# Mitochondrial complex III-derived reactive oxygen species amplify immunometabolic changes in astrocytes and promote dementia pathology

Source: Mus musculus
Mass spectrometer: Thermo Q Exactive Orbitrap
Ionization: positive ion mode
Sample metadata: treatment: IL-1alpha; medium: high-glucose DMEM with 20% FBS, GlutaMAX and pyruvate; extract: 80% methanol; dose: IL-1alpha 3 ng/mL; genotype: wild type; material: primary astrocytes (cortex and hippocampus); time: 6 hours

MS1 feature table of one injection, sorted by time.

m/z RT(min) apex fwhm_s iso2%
262.128 10.10 1.2e5 14 -
384.109 10.10 1.1e5 13 -
331.606 10.10 9.5e4 13 -
93.044 10.10 8.5e4 11 -
287.028 10.10 8.0e4 6 -
156.105 10.10 6.6e4 7 -
171.095 10.10 6.1e4 22 -
181.162 10.10 4.4e4 26 -
535.234 10.10 3.9e4 7 -
543.175 10.10 3.8e4 5 -
156.049 10.10 3.1e4 8 -
272.017 10.12 4.1e5 18 -
441.155 10.12 3.5e5 14 -
322.097 10.12 3.4e5 18 -
521.193 10.12 2.8e5 9 -
96.044 10.12 2.6e5 111 -
88.112 10.12 2.5e5 215 -
367.065 10.12 2.1e5 13 -
156.066 10.12 1.9e5 15 -
115.086 10.12 1.3e5 20 -
500.112 10.12 1.2e5 6 -
272.108 10.12 1.2e5 12 -
331.054 10.12 1.1e5 7 -
156.091 10.12 9.9e4 13 -
369.060 10.12 8.6e4 12 -
167.081 10.12 8.3e4 22 -
202.107 10.12 8.1e4 17 -
156.061 10.12 7.5e4 19 -
196.073 10.12 7.1e4 11 -
333.114 10.12 6.8e4 13 -
155.081 10.12 6.6e4 35 -
297.104 10.12 6.5e4 12 -
237.012 10.12 6.1e4 8 -
164.029 10.12 5.3e4 18 -
662.219 10.12 4.6e4 7 -
231.082 10.12 3.3e4 9 -
147.112 10.14 3.7e5 22 -
199.056 10.14 3.1e5 18 24
111.055 10.14 2.9e5 38 -
121.062 10.14 2.9e5 13 -
